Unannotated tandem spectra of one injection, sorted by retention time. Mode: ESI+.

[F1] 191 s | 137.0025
74.004  50, 77.989  126, 82.998  35, 86.003  389, 86.992  698, 87.111  37, 87.930  68, 87.997  80, 90.860  35, 95.009  1000, 95.999  745, 99.005  73, 100.982  35, 102.950  47, 103.982  37, 104.015  542, 105.009  42, 108.011  106, 116.006  160, 116.993  44, 118.951  62, 125.016  46

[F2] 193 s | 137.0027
77.987  252, 78.998  25, 81.997  28, 84.013  25, 86.004  318, 86.993  906, 87.020  26, 87.048  27, 87.928  57, 88.007  28, 95.009  1000, 95.999  868, 97.006  124, 98.097  28, 99.001  42, 100.001  27, 102.951  38, 102.971  32, 104.014  363, 109.988  52, 116.006  150, 125.008  28

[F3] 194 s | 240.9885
84.959  1000, 85.962  80, 102.971  342, 103.977  80, 110.976  71, 116.947  120, 120.973  202, 121.996  110, 128.985  93, 138.992  145, 140.955  59, 147.085  61, 159.027  58, 162.973  293, 178.974  117, 180.910  49, 180.984  793, 184.985  80, 198.995  522, 200.016  156, 204.989  55, 205.037  95

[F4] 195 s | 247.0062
90.903  137, 108.911  83, 109.982  52, 125.002  308, 125.974  69, 126.926  63, 140.996  261, 143.012  410, 143.983  296, 153.895  278, 157.013  72, 158.981  54, 159.007  1000, 160.013  109, 168.918  317, 168.993  232, 171.905  504, 171.977  56, 186.928  807, 187.003  521, 189.912  58, 204.935  53

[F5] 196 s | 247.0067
79.021  46, 90.903  142, 99.006  72, 109.978  37, 124.090  51, 125.001  282, 125.973  37, 126.925  75, 140.998  206, 143.013  365, 143.983  316, 153.894  308, 159.007  1000, 165.086  37, 168.918  236, 168.991  320, 171.905  320, 186.900  39, 186.928  431, 187.002  766, 187.928  67, 189.915  134

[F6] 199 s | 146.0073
72.937  116, 77.988  82, 78.994  126, 86.004  315, 86.979  217, 86.993  451, 87.909  79, 87.933  87, 90.950  169, 95.009  1000, 95.999  949, 104.017  548, 108.011  81, 108.963  238, 116.007  256, 116.909  85, 118.966  97, 134.919  174, 134.959  84, 135.919  152, 135.984  84, 136.916  210

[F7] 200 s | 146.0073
70.959  120, 71.958  206, 74.012  123, 76.989  118, 77.987  158, 79.021  109, 86.006  294, 86.991  531, 90.949  311, 95.011  1000, 95.999  608, 102.913  103, 104.014  903, 105.012  172, 116.008  341, 118.908  233, 125.008  129, 128.924  90, 133.949  93, 134.920  461, 136.917  130, 139.923  131

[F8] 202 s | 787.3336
79.018  132, 129.069  173, 131.087  199, 142.078  134, 143.086  250, 155.087  392, 157.103  348, 167.086  263, 169.100  129, 183.082  144, 183.118  1000, 185.098  575, 195.082  149, 199.113  135, 201.129  253, 203.110  175, 213.093  210, 229.126  462, 231.104  186, 241.087  169, 247.135  532, 259.097  506

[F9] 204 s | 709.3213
129.071  421, 141.068  240, 142.076  292, 143.085  332, 152.063  132, 155.086  454, 157.068  211, 157.103  450, 167.086  538, 168.091  156, 171.116  144, 173.134  132, 183.119  649, 185.098  799, 195.081  472, 201.128  351, 213.093  482, 229.122  452, 231.101  273, 241.085  365, 247.133  367, 259.098  1000

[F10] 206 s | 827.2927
79.021  139, 115.056  75, 117.071  72, 119.086  72, 129.068  64, 136.981  70, 141.070  91, 143.090  67, 155.088  101, 157.072  70, 157.101  245, 159.080  66, 167.086  225, 185.098  297, 195.081  179, 213.092  466, 214.097  70, 214.995  99, 231.105  116, 241.091  244, 259.096  1000, 260.094  72

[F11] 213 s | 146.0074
72.989  187, 76.999  234, 77.986  174, 80.022  96, 86.003  263, 86.993  285, 87.925  99, 88.000  128, 90.942  169, 91.957  95, 95.012  1000, 96.001  416, 96.887  91, 104.014  541, 106.925  98, 108.009  169, 116.007  297, 116.900  91, 124.937  220, 125.963  158, 134.922  426, 135.927  111

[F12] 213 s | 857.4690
79.020  614, 81.070  82, 83.050  210, 85.026  151, 95.091  71, 111.043  206, 111.117  70, 129.056  1000, 135.119  124, 141.018  157, 147.066  131, 149.134  153, 161.133  65, 189.162  147, 191.180  251, 201.162  205, 203.179  172, 205.193  236, 207.071  223, 235.166  79, 439.360  601, 440.368  105

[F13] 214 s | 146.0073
71.929  250, 79.021  423, 85.992  296, 86.004  274, 86.993  603, 87.904  471, 88.100  266, 88.968  241, 90.949  600, 94.991  1000, 95.009  954, 95.998  662, 104.012  644, 104.107  230, 108.960  469, 109.989  583, 116.005  426, 116.908  254, 116.982  516, 124.988  310, 125.014  297, 134.921  597

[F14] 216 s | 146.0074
72.919  109, 72.937  283, 76.997  91, 77.992  210, 78.978  130, 86.003  225, 86.994  401, 90.056  106, 90.944  208, 94.991  125, 95.009  1000, 96.000  781, 99.981  194, 100.942  102, 104.010  351, 108.962  144, 116.004  217, 116.910  105, 134.922  183, 136.918  107

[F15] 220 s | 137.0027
76.995  40, 77.989  63, 78.990  33, 86.004  150, 86.993  509, 87.929  34, 88.995  41, 92.011  34, 95.010  883, 95.998  1000, 97.005  123, 99.006  53, 102.952  65, 103.898  32, 104.014  431, 104.992  44, 105.017  40, 107.126  52, 107.992  69, 116.006  93, 118.973  31, 125.012  29

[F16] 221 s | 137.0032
76.995  81, 77.988  274, 78.994  42, 79.021  72, 86.003  328, 86.068  53, 86.993  809, 87.931  65, 87.995  201, 91.868  58, 95.010  1000, 95.975  40, 95.999  965, 96.987  47, 97.007  143, 100.936  48, 100.991  101, 102.950  48, 104.015  461, 105.010  106, 116.007  231, 125.011  35

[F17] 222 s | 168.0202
86.003  61, 91.986  159, 92.995  133, 99.013  64, 100.002  217, 101.001  166, 101.999  693, 102.999  189, 108.016  1000, 109.017  65, 110.013  178, 111.005  249, 112.007  55, 118.909  80, 120.982  107, 121.987  78, 130.006  74, 131.934  82, 138.019  625, 151.999  136, 156.023  96, 158.942  68

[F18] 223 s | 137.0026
70.978  28, 71.988  28, 77.000  36, 77.960  42, 77.988  226, 78.012  91, 86.004  319, 86.994  613, 87.021  36, 87.927  65, 94.132  37, 95.009  1000, 95.998  931, 97.002  119, 99.004  56, 104.014  343, 108.010  68, 114.034  31, 116.003  103, 118.001  52, 118.946  33, 125.013  170

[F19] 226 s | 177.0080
76.997  59, 86.003  207, 86.996  119, 87.992  35, 91.055  64, 95.009  1000, 96.007  295, 97.006  72, 97.996  43, 104.014  470, 105.013  127, 106.013  50, 107.002  61, 108.995  54, 116.006  248, 117.007  98, 118.000  66, 125.011  97, 126.008  55, 127.009  34, 137.006  34, 146.009  85

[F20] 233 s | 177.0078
76.985  28, 76.999  44, 77.993  74, 85.982  27, 86.003  376, 86.992  184, 87.998  54, 91.053  51, 95.009  1000, 96.006  319, 97.006  52, 104.014  481, 105.011  111, 108.000  79, 108.995  89, 116.005  312, 117.004  80, 117.997  65, 118.950  41, 125.010  65, 146.007  55, 147.006  39

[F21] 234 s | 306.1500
167.073  468, 168.088  181, 180.083  121, 181.088  123, 182.097  319, 183.102  87, 194.095  193, 197.083  114, 207.069  92, 210.093  1000, 220.074  203, 226.086  157, 234.093  196, 235.102  108, 245.130  84, 247.100  117, 248.107  297, 249.111  143, 260.148  154, 262.122  93, 288.140  192, 306.152  322

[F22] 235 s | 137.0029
76.999  47, 77.988  445, 78.992  50, 86.003  173, 86.993  938, 87.984  48, 88.001  52, 93.106  33, 95.009  753, 95.999  1000, 97.002  190, 99.010  110, 99.976  36, 104.015  352, 109.986  35, 110.976  37, 116.005  109, 116.909  36, 118.003  37, 118.947  43, 118.992  58, 121.973  49

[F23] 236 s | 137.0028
70.000  34, 73.878  49, 77.990  184, 86.002  209, 86.992  495, 87.929  57, 89.962  50, 93.004  48, 95.009  1000, 95.075  56, 95.999  615, 97.007  65, 99.007  53, 102.956  34, 104.015  308, 105.015  46, 108.009  37, 116.000  57, 119.890  37

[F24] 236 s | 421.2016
98.976  1000, 107.085  187, 116.985  426, 119.086  249, 121.102  356, 133.102  193, 134.991  292, 145.106  319, 149.134  193, 154.092  199, 170.991  165, 176.992  861, 189.165  660, 194.975  185, 195.001  695, 212.993  268, 213.016  393, 225.047  186, 255.007  633, 256.006  256, 265.006  262, 305.165  198

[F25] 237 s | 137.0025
71.006  44, 77.002  69, 77.988  233, 86.004  130, 86.994  670, 90.914  43, 94.929  71, 95.010  1000, 95.918  76, 95.999  600, 97.004  127, 100.003  53, 101.998  72, 104.016  188, 105.006  37, 106.008  51, 107.990  67, 108.011  66, 108.991  52, 115.836  20, 116.005  67, 125.012  69

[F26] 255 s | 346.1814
81.069  286, 167.076  525, 180.082  626, 182.061  380, 183.068  535, 194.089  229, 196.078  300, 206.095  446, 207.068  611, 208.075  614, 220.085  245, 220.115  386, 222.091  371, 224.070  694, 234.091  639, 235.095  232, 247.102  394, 248.076  248, 250.122  313, 262.089  1000, 262.124  640, 278.118  638

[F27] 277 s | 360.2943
79.020  1000, 80.058  94, 114.092  84, 128.100  102, 152.952  86, 153.954  133, 155.955  114, 158.924  82, 228.895  128, 236.106  80, 240.899  212, 260.096  106, 263.096  178, 272.883  220, 276.879  133, 278.116  586, 282.276  300, 290.890  99, 299.886  90, 300.879  208, 318.154  213, 338.112  101

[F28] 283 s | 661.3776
236.108  23, 238.122  46, 248.107  145, 249.112  38, 261.118  22, 274.120  22, 288.139  23, 300.135  29, 314.155  48, 315.157  25, 330.183  100, 331.191  44, 455.177  51, 456.179  29, 493.194  49, 494.197  44, 577.289  1000, 578.291  555, 579.296  154, 645.349  56, 646.353  43, 661.381  154

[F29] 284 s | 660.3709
238.123  134, 248.107  89, 261.115  24, 286.128  30, 300.138  19, 314.154  89, 315.159  22, 316.166  22, 330.192  25, 382.226  18, 397.238  23, 455.176  35, 479.184  23, 493.194  32, 494.202  32, 577.216  31, 577.289  1000, 578.294  404, 579.300  40, 645.361  73, 646.355  22, 660.377  257

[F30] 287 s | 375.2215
246.093  20, 247.099  67, 248.107  528, 249.111  96, 260.108  55, 261.114  11, 291.127  45, 292.134  1000, 293.138  128, 360.197  68, 361.210  11

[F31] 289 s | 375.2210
246.094  30, 247.070  10, 247.100  95, 248.108  691, 249.112  100, 260.107  89, 261.109  38, 262.121  23, 291.124  70, 292.134  1000, 293.138  113, 360.198  60

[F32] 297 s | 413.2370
249.115  19, 264.109  25, 276.102  73, 286.121  23, 287.096  19, 288.101  34, 300.103  164, 301.099  37, 312.141  20, 314.121  150, 315.127  218, 316.128  26, 328.166  22, 329.143  18, 330.090  27, 330.150  1000, 331.153  225, 342.152  21, 344.169  47, 398.213  233, 399.220  26, 413.238  106

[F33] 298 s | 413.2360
248.110  20, 264.102  29, 276.103  97, 277.112  19, 285.127  16, 286.122  51, 287.090  22, 300.101  292, 301.101  76, 313.144  25, 314.116  129, 315.126  410, 316.128  108, 328.121  16, 329.143  55, 330.073  18, 330.152  1000, 331.158  217, 398.213  158, 399.153  16, 399.221  65, 413.238  108

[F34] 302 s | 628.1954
73.047  206, 91.058  283, 149.046  101, 167.056  164, 223.065  671, 225.044  1000, 226.044  125, 267.002  161, 281.052  121, 283.031  140, 285.011  523, 286.011  135, 297.082  149, 299.062  790, 300.063  242, 355.072  913, 356.071  231, 359.030  196, 371.105  601, 372.103  133, 373.090  127, 429.090  184

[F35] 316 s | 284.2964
70.064  345, 92.950  789, 93.947  340, 115.962  618, 133.977  245, 141.919  320, 161.091  225, 174.114  354, 188.927  264, 190.167  229, 192.868  308, 210.887  232, 220.866  565, 228.896  1000, 233.892  509, 238.877  252, 252.272  238, 253.905  280, 256.896  169, 266.805  289

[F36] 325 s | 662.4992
84.081  18, 105.070  32, 117.070  14, 119.050  14, 129.073  22, 145.103  18, 155.086  25, 157.102  19, 183.119  25, 280.307  16, 282.317  560, 283.318  84, 298.311  1000, 299.316  135, 300.323  14, 322.312  82, 323.310  18, 324.324  18, 516.434  17, 562.462  20, 644.491  19, 662.504  697

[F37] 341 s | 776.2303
73.046  231, 91.059  382, 167.056  288, 223.065  336, 225.042  531, 281.052  109, 285.011  482, 286.013  98, 299.062  1000, 300.060  129, 301.058  97, 303.020  93, 355.072  702, 356.073  244, 357.071  119, 359.031  482, 360.028  157, 371.103  549, 373.084  153, 429.093  189, 445.124  206, 446.117  85

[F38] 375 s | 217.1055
80.947  209, 122.906  41, 133.929  46, 169.949  49, 173.094  58, 217.106  1000

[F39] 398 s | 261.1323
92.942  37, 94.943  37, 105.034  45, 105.059  37, 119.048  53, 122.059  113, 144.039  48, 149.057  53, 152.982  71, 156.962  30, 170.996  193, 172.964  43, 175.111  61, 179.105  31, 180.988  37, 190.982  40, 199.061  42, 204.005  46, 210.896  61, 220.137  36, 228.905  53, 261.131  1000

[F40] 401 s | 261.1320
94.938  57, 106.074  36, 110.957  35, 115.964  38, 119.086  39, 132.055  86, 133.064  70, 152.955  97, 154.945  37, 160.943  34, 170.999  192, 175.996  47, 180.084  45, 189.091  56, 192.879  36, 199.034  35, 220.856  49, 228.063  53, 233.905  34, 238.004  39, 245.145  42, 261.132  1000

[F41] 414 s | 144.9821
98.948  110, 103.965  53, 109.006  40, 121.967  1000, 131.963  317

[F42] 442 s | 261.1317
91.054  44, 107.085  62, 108.048  89, 116.968  42, 137.142  83, 145.064  34, 146.074  64, 147.073  85, 155.058  33, 160.919  33, 166.967  34, 170.997  125, 172.988  28, 189.006  40, 193.879  63, 194.008  199, 220.138  79, 220.175  71, 233.906  30, 237.979  33, 245.155  71, 261.130  1000

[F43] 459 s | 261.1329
132.056  24, 152.979  23, 161.102  22, 170.998  68, 180.006  17, 189.091  25, 194.008  41, 206.121  35, 219.180  37, 220.165  46, 230.135  40, 245.158  29, 258.755  15, 261.132  1000

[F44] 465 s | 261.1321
102.051  32, 105.048  69, 115.054  29, 123.049  27, 129.069  33, 131.053  32, 133.066  35, 133.100  38, 143.089  67, 145.065  47, 147.078  37, 148.069  26, 150.071  47, 157.106  61, 161.098  101, 189.094  85, 199.145  29, 204.107  36, 219.089  36, 228.873  27, 230.134  29, 261.133  1000

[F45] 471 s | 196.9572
71.983  89, 72.926  82, 73.947  127, 79.021  451, 90.949  193, 94.944  88, 101.948  92, 106.961  85, 119.972  92, 120.928  114, 134.956  1000, 140.948  84, 141.919  142, 141.954  154, 142.930  85, 145.985  99, 149.961  140, 152.967  250, 155.946  84, 155.983  213, 179.947  84, 192.928  116

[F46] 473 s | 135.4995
71.927  134, 72.937  549, 74.948  143, 77.987  299, 86.003  260, 86.993  549, 87.926  117, 88.966  89, 90.949  448, 95.009  821, 96.000  1000, 100.943  95, 102.954  108, 104.014  681, 106.927  96, 107.950  92, 108.959  584, 116.908  155, 118.142  93, 118.947  63, 124.939  86, 124.976  65

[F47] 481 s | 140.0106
78.997  809, 79.020  75, 80.991  293, 88.991  222, 97.006  1000, 99.006  878, 101.006  88, 106.983  89, 107.008  115, 107.947  74, 110.009  156, 111.959  63, 117.009  96, 122.972  94, 122.985  105, 123.969  64, 124.966  363, 125.971  94, 127.953  154, 131.996  215, 137.010  119, 137.949  63

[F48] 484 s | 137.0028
72.067  24, 76.996  70, 77.990  48, 79.022  28, 85.945  21, 86.003  240, 86.993  684, 87.043  23, 87.996  63, 95.010  1000, 95.999  622, 97.005  109, 99.005  44, 102.952  23, 104.015  501, 116.007  114, 116.997  39, 118.948  25, 118.982  18, 120.964  19, 125.012  36, 134.926  21

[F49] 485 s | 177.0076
76.998  44, 77.995  27, 86.004  319, 86.994  137, 87.996  62, 95.009  1000, 96.006  283, 97.005  82, 104.014  528, 105.013  133, 107.002  22, 108.997  66, 109.987  24, 116.006  272, 117.005  199, 117.999  52, 118.995  26, 125.012  99, 126.009  38, 127.007  23, 146.009  37, 147.005  61

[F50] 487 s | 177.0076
76.998  40, 77.988  58, 86.004  274, 86.997  150, 87.995  73, 95.009  1000, 96.007  283, 97.003  119, 100.987  22, 104.015  426, 105.012  132, 107.018  25, 108.995  29, 116.005  230, 117.004  177, 118.002  103, 119.999  23, 125.011  89, 126.009  72, 146.009  89, 147.006  74, 174.984  24

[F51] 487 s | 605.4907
137.923  91, 152.948  522, 154.948  82, 155.935  217, 168.962  62, 170.959  1000, 171.957  57, 172.955  100, 173.946  98, 188.970  141, 247.930  110, 319.936  68, 320.919  66, 337.940  45, 536.485  70, 544.994  57, 545.489  568, 545.995  204, 546.492  132, 565.970  89, 566.983  50, 575.492  130

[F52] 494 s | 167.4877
70.960  103, 72.933  89, 79.000  101, 79.021  312, 88.962  92, 90.947  238, 97.007  116, 100.001  520, 101.999  501, 108.017  188, 109.007  469, 110.010  102, 114.985  94, 119.932  86, 120.941  147, 123.991  318, 134.921  384, 134.956  1000, 138.017  94, 150.952  177, 152.930  182, 152.967  547

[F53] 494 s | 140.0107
78.998  556, 80.989  156, 95.964  124, 95.998  110, 96.901  41, 97.008  1000, 98.983  94, 99.003  754, 101.993  113, 106.952  86, 110.009  341, 112.966  75, 115.020  94, 118.995  73, 119.015  129, 122.986  144, 124.965  431, 125.002  65, 126.976  152, 127.956  61, 127.986  92

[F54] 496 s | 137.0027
69.987  42, 70.961  44, 76.997  76, 77.988  281, 79.022  26, 86.001  318, 86.993  816, 87.930  108, 87.998  99, 95.010  1000, 95.999  823, 96.999  34, 100.001  29, 102.952  58, 103.028  26, 104.015  591, 105.003  52, 107.001  105, 116.007  236, 116.074  42, 120.961  31, 125.011  195

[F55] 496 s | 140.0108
78.996  368, 80.026  51, 80.991  204, 90.986  54, 92.989  155, 95.011  61, 96.024  66, 97.008  1000, 98.009  52, 99.003  408, 101.995  72, 108.971  34, 110.984  38, 115.019  91, 117.014  131, 124.969  287, 125.969  116

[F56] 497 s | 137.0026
74.013  42, 76.995  50, 77.987  437, 86.002  196, 86.921  55, 86.955  35, 86.993  500, 90.895  39, 95.009  1000, 95.998  427, 97.003  121, 98.982  38, 100.993  64, 101.997  30, 104.014  363, 105.004  97, 107.991  32, 108.009  32, 109.027  44, 116.004  179, 118.947  41, 125.011  90

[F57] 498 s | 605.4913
137.925  76, 150.951  61, 152.948  318, 154.948  52, 155.934  174, 168.962  57, 170.959  1000, 173.944  56, 188.967  130, 247.932  66, 319.936  51, 321.931  67, 433.946  51, 453.954  62, 527.472  76, 536.486  63, 545.490  753, 545.987  162, 546.508  93, 565.970  82, 566.484  118, 575.495  150

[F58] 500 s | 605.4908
123.991  53, 137.923  170, 152.948  511, 154.945  71, 155.934  191, 168.959  99, 170.958  1000, 171.962  78, 172.952  55, 188.973  112, 245.934  81, 247.936  61, 321.931  99, 536.478  101, 545.487  662, 545.991  273, 546.485  138, 563.969  66, 565.969  120, 566.483  115, 575.490  137, 576.494  84

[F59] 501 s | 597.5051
136.977  119, 137.926  106, 154.986  100, 173.000  111, 191.006  74, 247.937  95, 249.008  70, 341.941  128, 433.484  83, 433.692  74, 442.484  224, 451.493  153, 453.951  71, 489.499  85, 498.488  122, 507.502  110, 519.495  428, 528.498  1000, 529.000  265, 537.510  150, 545.498  100, 545.953  103

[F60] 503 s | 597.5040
136.975  79, 152.987  78, 154.986  125, 247.937  63, 310.948  76, 321.929  80, 442.470  51, 451.504  59, 451.990  62, 472.486  56, 498.494  131, 507.506  135, 519.496  240, 519.727  68, 520.485  54, 528.496  1000, 528.999  217, 537.494  60, 538.013  60, 540.010  76, 545.965  64, 565.967  101

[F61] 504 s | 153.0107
72.937  166, 78.996  261, 79.022  224, 87.902  102, 90.948  350, 90.980  107, 97.008  1000, 101.014  396, 104.995  483, 108.989  187, 109.011  118, 110.017  377, 118.015  194, 120.991  106, 122.975  126, 123.007  385, 135.927  93, 138.951  154, 140.981  467, 141.018  554, 141.984  97, 150.959  168

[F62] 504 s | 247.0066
90.903  233, 99.003  83, 108.912  84, 123.007  80, 125.002  201, 125.972  83, 134.919  57, 140.999  291, 143.013  666, 143.983  611, 153.894  266, 157.015  82, 159.008  1000, 166.993  61, 168.918  211, 168.992  348, 171.906  434, 186.929  704, 186.976  91, 187.002  868, 189.917  55, 204.941  59

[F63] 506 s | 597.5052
136.976  97, 154.984  104, 170.963  87, 172.993  69, 321.926  50, 395.486  81, 433.482  56, 451.490  65, 453.945  45, 498.497  42, 498.996  72, 507.505  163, 519.494  101, 520.493  60, 528.501  1000, 528.998  313, 529.192  41, 529.494  119, 537.999  62, 545.498  64, 545.976  86, 565.964  66

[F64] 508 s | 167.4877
79.017  183, 87.018  298, 90.948  360, 97.009  436, 100.002  1000, 100.994  300, 101.997  704, 104.016  223, 108.017  448, 109.007  512, 111.004  311, 118.011  309, 120.940  260, 123.006  212, 134.922  263, 134.956  990, 137.008  240, 138.991  249, 150.952  289, 152.005  232, 152.931  413, 152.967  178

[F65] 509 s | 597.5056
95.009  104, 154.985  106, 172.996  223, 247.935  74, 256.965  78, 386.478  85, 442.490  149, 443.000  59, 451.503  131, 489.526  88, 498.992  70, 507.507  212, 507.996  80, 512.454  60, 519.491  343, 520.221  116, 520.482  87, 528.496  1000, 528.997  384, 529.494  82, 537.506  288, 565.949  105

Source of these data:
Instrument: Maxis II HD Bruker q-TOF
Study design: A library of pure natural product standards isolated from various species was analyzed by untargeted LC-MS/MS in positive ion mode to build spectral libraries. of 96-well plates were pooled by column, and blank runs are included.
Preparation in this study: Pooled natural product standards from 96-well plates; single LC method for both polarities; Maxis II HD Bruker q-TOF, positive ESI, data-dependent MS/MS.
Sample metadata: run type: standard
Study: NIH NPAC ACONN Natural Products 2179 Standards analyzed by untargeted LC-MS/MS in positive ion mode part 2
